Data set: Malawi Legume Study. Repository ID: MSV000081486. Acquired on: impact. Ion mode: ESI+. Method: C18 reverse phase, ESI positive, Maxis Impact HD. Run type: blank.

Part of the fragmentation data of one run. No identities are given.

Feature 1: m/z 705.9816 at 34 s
strong (>30%): 644.0117 705.9860
medium (5-30%): 204.9768 309.9526 341.1108 487.9608 502.8835 503.9396 538.9176 582.0284 591.9752 602.0300 622.4643 645.0072 646.0212
weak (<5%): 307.9492 393.9732 428.8372

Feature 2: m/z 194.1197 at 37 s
strong (>30%): 194.1166
medium (5-30%): 81.0716 107.0533 114.9677 126.9736 131.9987 135.0429 136.9314 138.0375 142.9859 144.9609 144.9960 155.0248 169.9620 170.9690 177.0510

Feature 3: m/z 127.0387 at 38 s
strong (>30%): 127.0398
medium (5-30%): 84.9604 102.9688 109.0280
weak (<5%): 98.9995 99.0405 108.0478 122.9767 123.0145

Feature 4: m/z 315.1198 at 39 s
strong (>30%): 149.0599
medium (5-30%): 105.0053 105.0319 141.9742 150.0645 183.1403 200.0071 226.9909 247.1192 261.1824 271.0840 273.0770 279.2384 286.9692 299.2478
weak (<5%): 98.9739 131.9768 250.9420

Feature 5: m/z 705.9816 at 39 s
strong (>30%): 644.0071 705.9863
medium (5-30%): 86.9074 242.9252 245.9343 305.9864 341.9299 433.3980 517.9996 520.0320 541.9909 571.9556 580.9320 602.0219 603.0349 621.8137 622.0297 648.0475

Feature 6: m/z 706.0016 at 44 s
strong (>30%): 644.0134
medium (5-30%): 311.9435 557.9638 640.9991 643.9233 644.9413 645.0154
weak (<5%): 125.9993 334.3825 390.9738 509.9086 531.9475 583.0432 587.9236 602.0179 626.4690 646.0084 695.6949

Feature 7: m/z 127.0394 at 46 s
strong (>30%): 84.9611 127.0391
medium (5-30%): 102.9729 110.0595
weak (<5%): 99.0305 105.0337 109.0229 120.9865

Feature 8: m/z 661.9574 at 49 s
strong (>30%): 622.0288 659.9866
medium (5-30%): 168.9539 331.9501 352.9462 374.0275 393.9683 422.1619 453.1573 477.9576 540.0146 557.7002 558.0202 599.3723 602.0247 621.8106 640.9909 659.7881

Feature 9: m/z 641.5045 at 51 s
strong (>30%): 602.0227 603.0325
medium (5-30%): 168.0040 217.1162 271.9444 294.9801 324.2376 372.3264 414.9771 464.9703 494.9836 505.9876 538.0945 558.0193 566.9268 600.9753 604.4718 619.9710

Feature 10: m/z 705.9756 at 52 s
strong (>30%): 644.0071
medium (5-30%): 167.0405 296.0039 312.3385 368.0328 374.0014 415.7387 515.4193 569.8872 602.0181 603.0204 624.7540 645.0067 646.0099 685.9885
weak (<5%): 234.0777 289.9440 320.9024

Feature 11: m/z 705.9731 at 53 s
strong (>30%): 644.0094
medium (5-30%): 602.0222 645.0189 646.0118 705.9765
weak (<5%): 214.9615 227.9914 243.0936 352.9502 373.9542 387.8820 474.2070 566.8556 577.4484 585.7197 622.0357 641.0032 643.8738

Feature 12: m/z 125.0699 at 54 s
strong (>30%): 84.9600 102.9706
medium (5-30%): 82.0605

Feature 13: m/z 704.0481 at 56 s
strong (>30%): 644.0127
medium (5-30%): 80.9488 179.0448 192.8867 221.0289 227.9287 249.9891 262.7764 354.9319 398.8853 514.8715 540.0137 577.1236 582.5301 602.0265 622.0272 645.0102 646.0372

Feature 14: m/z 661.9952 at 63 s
strong (>30%): 622.0317
medium (5-30%): 177.9982 219.9342 245.9425 251.9242 269.1703 270.9103 287.9494 290.0099 350.9103 389.1566 393.9660 477.9817 513.8843 540.0026 546.9750 566.7863 660.0067

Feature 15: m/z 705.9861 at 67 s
strong (>30%): 644.0090
medium (5-30%): 84.9583 266.9359 300.9974 365.1280 393.9674 439.2230 461.1021 466.8001 482.9944 488.1918 515.9586 525.7724 582.0150 602.0142 623.0319 645.0067 704.3082

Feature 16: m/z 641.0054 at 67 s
strong (>30%): 254.9286 405.9771 518.0284 561.9579 577.9508 582.0225 602.0311 640.9965
medium (5-30%): 135.0022 325.9053 369.1487 428.7702 455.1453 517.9840 520.0005 522.0029 542.0194 602.5339

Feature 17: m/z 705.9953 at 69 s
strong (>30%): 644.0106 645.0170
medium (5-30%): 169.9714 365.1987 398.1062 547.0190 602.0258 623.0129 643.9270 686.0991
weak (<5%): 125.9835 215.9821 366.3930 416.9856 453.9686 541.2565 571.0795 584.3931

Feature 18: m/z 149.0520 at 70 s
strong (>30%): 99.0019 105.0335 105.9512 122.0210 130.0891 131.9967
medium (5-30%): 87.0424 130.0038

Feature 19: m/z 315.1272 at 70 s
strong (>30%): 149.0596
medium (5-30%): 105.0133 105.0377 149.0200 150.0643 172.9358 177.0524 190.0124 229.1892 258.9560 261.0679 269.1942 277.1413 278.8959 286.1456 290.1080 291.0011 304.0402

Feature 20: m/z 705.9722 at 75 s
strong (>30%): 644.0077
medium (5-30%): 83.0205 83.0631 194.0751 245.9352 279.1157 301.9334 360.9732 371.9820 466.7298 499.4386 540.0091 542.0048 602.0278 622.0308 644.0675 645.0164 646.0102

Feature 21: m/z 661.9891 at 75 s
strong (>30%): 622.0323 659.9830
medium (5-30%): 184.9738 185.9498 247.0753 254.9199 269.9076 290.0034 296.0506 322.1089 335.0036 408.9947 493.9565 496.9391 503.7447 557.9894 593.0530 651.5037

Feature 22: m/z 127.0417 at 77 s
strong (>30%): 84.9604 127.0387
medium (5-30%): 102.9692
weak (<5%): 81.0357 83.0827 84.0563 109.0768 116.0027

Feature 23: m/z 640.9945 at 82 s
strong (>30%): 202.0725 211.0069 273.1028 275.9062 304.8979 305.0659 332.3026 375.8871 390.8302 428.8441 516.9400 545.5582 557.9194 583.0563 602.0038 602.0370 617.9093 622.0346

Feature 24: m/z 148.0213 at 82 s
strong (>30%): 78.9815 97.0040 105.0291 105.0464 122.9941 124.0331 126.0181 128.9512 130.0885 133.9847

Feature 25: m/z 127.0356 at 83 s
strong (>30%): 84.9595 102.9732
medium (5-30%): 85.9438 85.9658 99.0049 109.0307 120.9838

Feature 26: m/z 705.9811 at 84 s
strong (>30%): 644.0111
medium (5-30%): 291.1186 331.8184 456.9754 489.9325 502.0115 561.1135 583.0422 596.7243 602.0204 622.0190 633.8592 642.8819 644.9385 645.0217 678.0047 703.9910 705.9865

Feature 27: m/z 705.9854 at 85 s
strong (>30%): 644.0099
medium (5-30%): 453.9838 602.0331 622.0300 645.0083 705.9769
weak (<5%): 84.9653 233.0070 255.0059 256.9831 295.9766 345.0196 397.0088 409.9583 562.0267 598.6931 644.6450 686.0316

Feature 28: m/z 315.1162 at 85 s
strong (>30%): 149.0587
medium (5-30%): 77.0382 85.0693 100.0800 105.0337 140.9903 192.9064 209.0648 229.0392 247.0942 276.9697 286.7133 290.1205 313.2451
weak (<5%): 230.0194 243.9005 281.1413 312.0359

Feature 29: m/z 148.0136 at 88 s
strong (>30%): 84.9629 87.0449 105.0356 106.0250 124.0198 130.0858 131.0884 132.0422 132.1476 133.0471

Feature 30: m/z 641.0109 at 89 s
strong (>30%): 582.0161 602.0223 641.0068
medium (5-30%): 125.9937 233.9043 259.0867 315.0031 331.9798 332.9384 342.0061 394.9730 477.9854 486.9149 500.9198 521.9964 550.9524 602.9697 619.9127
